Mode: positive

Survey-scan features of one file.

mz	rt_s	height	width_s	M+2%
541.432	1042	8.8e1	4	-
338.339	1042	8.2e1	15	-
738.638	1042	7.7e1	10	-
918.682	1042	7.3e1	4	-
747.552	1042	6.6e1	9	-
500.508	1042	5.2e1	4	-
414.395	1042	5.0e1	4	-
418.326	1042	4.9e1	5	-
904.678	1042	1.2e2	6	-
447.363	1042	1.2e2	7	-
637.630	1042	1.1e2	6	-
499.397	1042	1.0e2	6	-
697.583	1042	8.8e1	7	-
659.517	1042	8.8e1	4	-
751.515	1042	6.1e1	7	-
514.533	1042	6.1e1	6	-
336.286	1042	4.2e1	4	-
516.434	1043	1.5e2	8	-
453.405	1043	1.3e2	15	-
643.567	1043	1.2e2	5	-
489.397	1043	1.2e2	7	-
865.614	1043	1.1e2	4	-
688.530	1043	1.1e2	10	-
433.348	1043	7.4e1	7	-
432.346	1043	6.5e1	4	-
874.672	1043	6.0e1	6	-
861.641	1043	1.0e2	4	-
683.591	1043	1.0e2	5	-
707.478	1043	5.0e1	5	-
934.690	1043	4.5e1	8	-
515.420	1044	1.2e2	22	-
437.377	1044	1.2e2	10	-
641.544	1044	1.1e2	10	-
611.611	1044	1.1e2	5	-
692.687	1044	1.1e2	9	-
501.404	1044	1.1e2	17	-
395.333	1044	1.1e2	32	-
555.556	1044	1.1e2	12	-
625.630	1044	8.9e1	10	-
352.300	1044	5.9e1	12	-
528.536	1044	5.9e1	5	-
511.385	1044	5.9e1	11	-
745.556	1044	5.0e1	3	-
800.640	1044	4.6e1	4	-
291.254	1044	4.3e1	5	-
652.658	1044	1.3e2	16	-
474.389	1044	1.1e2	3	-
661.632	1044	9.8e1	2	-
417.308	1044	9.3e1	8	-
631.567	1045	1.6e2	3	-
629.550	1045	1.3e2	5	-
821.582	1045	1.2e2	5	-
724.625	1045	1.1e2	13	-
446.358	1045	8.7e1	3	-
489.325	1045	5.4e1	5	-
403.296	1045	5.4e1	9	-
801.626	1045	4.3e1	4	-
517.433	1045	1.4e2	4	-
678.666	1045	1.3e2	5	-
484.483	1045	9.4e1	11	-
405.313	1045	8.9e1	14	-
659.508	1045	8.6e1	8	-
830.643	1045	6.7e1	6	-
610.164	1045	5.4e1	5	-
529.416	1046	1.6e2	6	-
445.312	1046	1.5e2	7	-
777.555	1046	1.4e2	5	-
462.401	1046	1.3e2	4	-
568.462	1046	9.0e1	5	-
704.683	1046	8.7e1	4	-
432.339	1046	7.2e1	4	-
917.670	1046	6.7e1	11	-
349.293	1046	4.5e1	4	-
688.647	1046	1.4e2	4	-
740.635	1046	1.0e2	6	-
394.336	1046	9.7e1	18	-
429.315	1046	9.7e1	6	-
541.440	1046	9.5e1	8	-
721.565	1046	8.9e1	4	-
584.594	1046	8.5e1	9	-
754.631	1046	8.5e1	4	-
718.700	1046	8.0e1	4	-
556.565	1046	7.5e1	9	-
575.411	1046	6.7e1	5	-
513.511	1046	6.5e1	5	-
457.352	1046	5.2e1	6	-
543.450	1047	1.3e2	3	-
682.600	1047	1.0e2	4	-
406.331	1047	6.9e1	8	-
427.398	1047	5.1e1	10	-
469.434	1047	1.1e2	5	-
446.348	1047	1.0e2	9	-
714.573	1047	9.2e1	4	-
417.314	1047	9.0e1	8	-
730.571	1047	8.5e1	7	-
691.661	1047	7.2e1	3	-
705.497	1047	7.0e1	5	-
399.304	1047	6.9e1	8	-
904.697	1047	5.9e1	7	-
458.354	1047	4.4e1	3	-
601.521	1048	1.5e2	5	-
643.558	1048	1.5e2	6	-
797.508	1048	1.2e2	3	-
746.560	1048	8.7e1	7	-
834.222	1048	5.9e1	24	-
749.506	1048	5.8e1	5	-
791.591	1048	4.9e1	3	-
657.562	1048	1.3e2	4	-
655.559	1048	1.3e2	13	-
436.379	1048	1.2e2	4	-
409.349	1048	9.5e1	18	-
472.377	1048	6.8e1	8	-
833.217	1048	6.6e1	16	-
528.540	1048	6.3e1	5	-
500.508	1048	5.7e1	7	-
653.671	1048	5.3e1	6	-
705.676	1049	7.5e1	3	-
717.563	1049	6.6e1	7	-
766.677	1049	5.5e1	6	-
485.481	1049	4.6e1	3	-
689.520	1049	1.2e2	9	-
380.326	1049	9.8e1	15	-
412.385	1049	7.7e1	16	-
786.627	1049	7.0e1	10	-
381.321	1049	6.5e1	11	-
686.189	1049	6.1e1	5	-
782.675	1049	6.1e1	4	-
414.399	1049	4.4e1	4	-
489.406	1050	1.2e2	3	-
439.386	1050	1.1e2	5	-
540.439	1050	9.7e1	7	-
677.652	1050	9.2e1	5	-
391.286	1050	9.0e1	13	-
598.613	1050	9.0e1	9	-
489.333	1050	8.1e1	5	-
581.455	1050	7.8e1	6	-
442.432	1050	7.4e1	7	-
730.690	1050	6.6e1	6	-
457.347	1050	6.5e1	11	-
673.518	1050	6.3e1	8	-
369.320	1050	5.8e1	6	-
383.326	1050	5.7e1	6	-
525.509	1050	1.6e2	9	-
638.540	1050	9.8e1	4	-
429.311	1050	9.8e1	11	-
747.562	1050	8.4e1	15	-
727.628	1050	7.9e1	10	-
665.654	1050	7.8e1	9	-
667.572	1050	7.8e1	2	-
469.356	1050	7.0e1	5	-
542.554	1050	6.5e1	12	-
637.624	1051	1.4e2	13	-
467.419	1051	1.4e2	9	-
583.586	1051	1.3e2	25	-
587.518	1051	1.1e2	4	-
710.614	1051	9.9e1	9	-
455.427	1051	8.0e1	6	-
617.443	1051	7.2e1	4	-
732.715	1051	6.5e1	8	-
367.311	1051	4.9e1	3	-
384.347	1051	4.6e1	3	-
649.625	1051	1.4e2	12	-
488.410	1051	1.3e2	2	-
447.355	1051	1.0e2	5	-
415.295	1051	9.5e1	5	-
713.612	1051	8.9e1	13	-
499.390	1051	8.8e1	7	-
456.439	1051	8.4e1	5	-
669.574	1052	1.2e2	7	-
573.423	1052	9.7e1	5	-
703.533	1052	7.9e1	7	-
513.522	1052	5.5e1	2	-
788.595	1052	5.5e1	6	-
723.603	1052	4.9e1	7	-
678.657	1052	1.6e2	8	-
655.577	1052	1.1e2	4	-
556.566	1052	7.8e1	18	-
740.646	1052	7.6e1	3	-
354.293	1052	6.2e1	4	-
752.668	1052	6.0e1	6	-
610.182	1052	5.8e1	4	-
486.496	1052	4.7e1	7	-
322.289	1052	4.0e1	8	-
467.428	1053	1.3e2	4	-
672.513	1053	8.4e1	7	-
497.377	1053	6.0e1	8	-
684.193	1053	5.9e1	13	-
458.363	1053	5.7e1	6	-
432.350	1053	5.2e1	4	-
505.438	1053	1.6e2	21	-
688.654	1053	1.3e2	6	-
487.383	1053	1.2e2	8	-
514.422	1053	1.1e2	12	-
680.678	1053	9.8e1	5	-
460.382	1053	9.3e1	12	-
472.388	1053	7.7e1	6	-
368.315	1053	6.5e1	4	-
511.394	1053	6.1e1	13	-
833.213	1053	5.3e1	5	-
516.442	1054	1.6e2	36	-
470.458	1054	1.1e2	16	-
484.482	1054	1.0e2	3	-
486.395	1054	9.5e1	4	-
653.553	1054	9.2e1	2	-
393.311	1054	7.9e1	5	-
567.555	1054	1.5e2	6	-
483.459	1054	1.2e2	7	-
682.620	1054	1.2e2	4	-
702.516	1054	1.1e2	4	-
474.398	1054	1.0e2	5	-
625.627	1054	9.6e1	3	-
425.370	1054	9.4e1	7	-
447.361	1054	9.2e1	7	-
380.321	1054	8.8e1	6	-
554.440	1054	8.2e1	5	-
523.845	1054	7.6e1	4	-
745.580	1054	6.3e1	4	-
182.192	1054	4.4e1	7	-
757.595	1054	4.1e1	3	-
439.395	1055	1.1e2	7	-
426.396	1055	1.0e2	8	-
102.090	1055	9.4e1	14	-
383.330	1055	6.2e1	6	-
419.331	1055	1.2e2	5	-
422.363	1055	1.2e2	5	-
639.540	1055	9.7e1	4	-
482.819	1055	5.1e1	4	-
527.421	1056	1.3e2	15	-
393.317	1056	7.9e1	6	-
435.368	1056	7.8e1	8	-
722.576	1056	7.1e1	5	-
703.664	1056	6.2e1	12	-
707.691	1056	5.4e1	5	-
638.641	1056	1.4e2	8	-
215.125	1056	5.5e1	16	-
359.237	1056	5.2e1	3	-
557.459	1057	1.5e2	8	-
678.663	1057	1.4e2	5	-
459.347	1057	1.3e2	26	-
781.173	1057	9.6e1	3	-
371.270	1057	9.0e1	10	-
745.562	1057	7.3e1	5	-
672.619	1057	1.5e2	45	-
443.328	1057	1.3e2	40	-
273.169	1057	1.2e2	10	-
429.314	1057	1.1e2	15	-
533.363	1057	9.7e1	5	-
217.104	1057	9.4e1	4	-
708.628	1057	9.4e1	4	-
625.522	1057	8.6e1	4	-
663.453	1057	8.3e1	11	-
547.373	1057	7.9e1	7	-
471.367	1057	7.4e1	4	-
733.532	1057	7.4e1	4	-
505.315	1057	5.8e1	5	-
358.254	1057	5.0e1	5	-
654.579	1058	1.6e2	12	-
467.419	1058	1.3e2	3	-
313.233	1058	1.0e2	11	-
597.605	1058	9.2e1	3	-
689.530	1058	8.7e1	4	-
790.232	1058	8.3e1	4	-
459.338	1058	1.3e2	4	-
313.237	1058	9.9e1	6	-
675.510	1058	9.8e1	10	-
500.414	1058	9.4e1	7	-
733.558	1058	8.1e1	5	-
689.647	1058	7.5e1	4	-
588.379	1058	5.9e1	6	-
635.610	1059	1.6e2	13	-
613.525	1059	1.3e2	15	-
447.353	1059	9.9e1	3	-
583.471	1059	9.3e1	10	-
395.336	1059	9.0e1	7	-
677.660	1059	8.8e1	6	-
402.292	1059	7.1e1	15	-
661.484	1059	6.9e1	3	-
772.602	1059	6.0e1	4	-
413.270	1059	5.8e1	5	-
787.606	1059	4.7e1	9	-
229.144	1059	4.4e1	5	-
686.616	1059	1.5e2	4	-
505.442	1059	1.4e2	3	-
627.541	1059	1.2e2	4	-
673.625	1059	8.0e1	10	-
665.666	1059	7.0e1	3	-
587.367	1059	7.0e1	3	-
645.592	1060	1.1e2	15	-
659.510	1060	8.6e1	7	-
730.708	1060	6.3e1	7	-
782.668	1060	5.9e1	7	-
475.390	1060	1.5e2	74	-
661.625	1060	1.1e2	8	-
540.437	1060	1.0e2	6	-
420.348	1060	9.1e1	11	-
619.433	1060	7.6e1	8	-
653.659	1060	7.3e1	6	-
717.669	1060	7.2e1	4	-
790.593	1060	6.0e1	5	-
381.326	1060	5.9e1	5	-
698.612	1061	1.4e2	4	-
702.667	1061	1.1e2	37	-
597.482	1061	1.1e2	3	-
595.479	1061	1.0e2	7	-
705.498	1061	8.4e1	6	-
689.657	1061	7.8e1	25	-
679.665	1061	6.7e1	3	-
528.538	1061	6.5e1	10	-
705.672	1061	6.5e1	6	-
499.500	1061	5.3e1	4	-
384.353	1061	5.1e1	9	-
482.824	1061	4.9e1	4	-
647.466	1061	4.7e1	5	-
631.577	1061	1.6e2	9	-
461.376	1061	1.4e2	35	-
672.625	1061	1.4e2	11	-
436.381	1061	1.4e2	14	-
408.354	1061	1.1e2	9	-
715.600	1061	1.1e2	5	-
434.365	1061	8.7e1	7	-
617.452	1061	5.9e1	5	-
408.353	1062	1.3e2	50	-
448.378	1062	1.2e2	10	-
431.329	1062	1.1e2	10	-
666.669	1062	1.1e2	8	-
718.703	1062	8.0e1	6	-
383.334	1062	5.8e1	10	-
690.667	1062	1.3e2	14	95
685.571	1062	1.2e2	5	-
669.569	1062	1.1e2	9	-
659.605	1062	1.1e2	8	-
456.445	1062	9.4e1	19	-
720.700	1062	8.6e1	7	-
732.715	1062	5.3e1	8	-
402.290	1062	5.2e1	5	-
475.390	1063	1.5e2	7	-
637.628	1063	1.3e2	10	-
422.368	1063	1.2e2	36	-
474.392	1063	1.1e2	23	-
653.542	1063	9.4e1	5	-
417.309	1063	9.1e1	11	-
703.546	1063	9.0e1	4	-
425.377	1063	8.5e1	5	-
661.503	1063	8.2e1	3	-
398.360	1063	6.7e1	13	-
428.409	1063	6.4e1	6	-
612.636	1063	5.6e1	7	-
511.491	1063	1.5e2	30	-
599.505	1063	1.5e2	15	-
623.616	1063	1.4e2	3	-
499.396	1063	1.3e2	16	-
641.545	1063	1.3e2	13	-
449.377	1063	1.3e2	17	-
484.474	1063	1.2e2	11	-
437.378	1063	1.1e2	14	-
395.331	1063	1.0e2	7	-
611.514	1063	9.2e1	5	-
417.299	1063	9.1e1	4	-
716.679	1063	9.0e1	5	-
624.522	1063	9.0e1	3	-
368.310	1063	7.1e1	8	-
725.634	1063	6.5e1	3	-
381.318	1063	6.1e1	8	-
788.609	1063	5.7e1	5	-
392.309	1063	5.6e1	6	-
354.292	1063	5.6e1	4	-
802.615	1063	5.1e1	7	-
832.226	1063	4.1e1	4	-
467.423	1064	1.6e2	8	-
473.369	1064	1.4e2	6	-
447.355	1064	1.2e2	7	-
407.330	1064	1.2e2	23	-
434.369	1064	9.9e1	49	-
569.571	1064	9.2e1	10	-
420.342	1064	9.1e1	4	-
741.619	1064	7.1e1	5	-
418.327	1064	5.3e1	5	-
693.694	1064	4.9e1	5	-
498.394	1064	1.6e2	7	-
668.603	1064	1.5e2	6	-
617.563	1064	1.5e2	12	-
512.410	1064	1.4e2	4	-
502.426	1064	1.4e2	14	-
658.504	1064	1.3e2	9	-
423.354	1064	1.2e2	10	-
405.313	1064	8.6e1	10	-
391.290	1064	8.6e1	11	-
500.411	1064	8.5e1	4	-
752.647	1064	6.8e1	7	-
427.390	1064	5.7e1	5	-
702.531	1065	1.4e2	6	-
514.425	1065	1.1e2	6	-
689.523	1065	1.0e2	4	-
469.441	1065	9.6e1	5	-
665.654	1065	9.5e1	5	-
460.376	1065	9.4e1	10	-
706.690	1065	9.3e1	16	-
540.423	1065	9.0e1	6	-
426.398	1065	9.0e1	3	-
677.668	1065	7.5e1	3	-
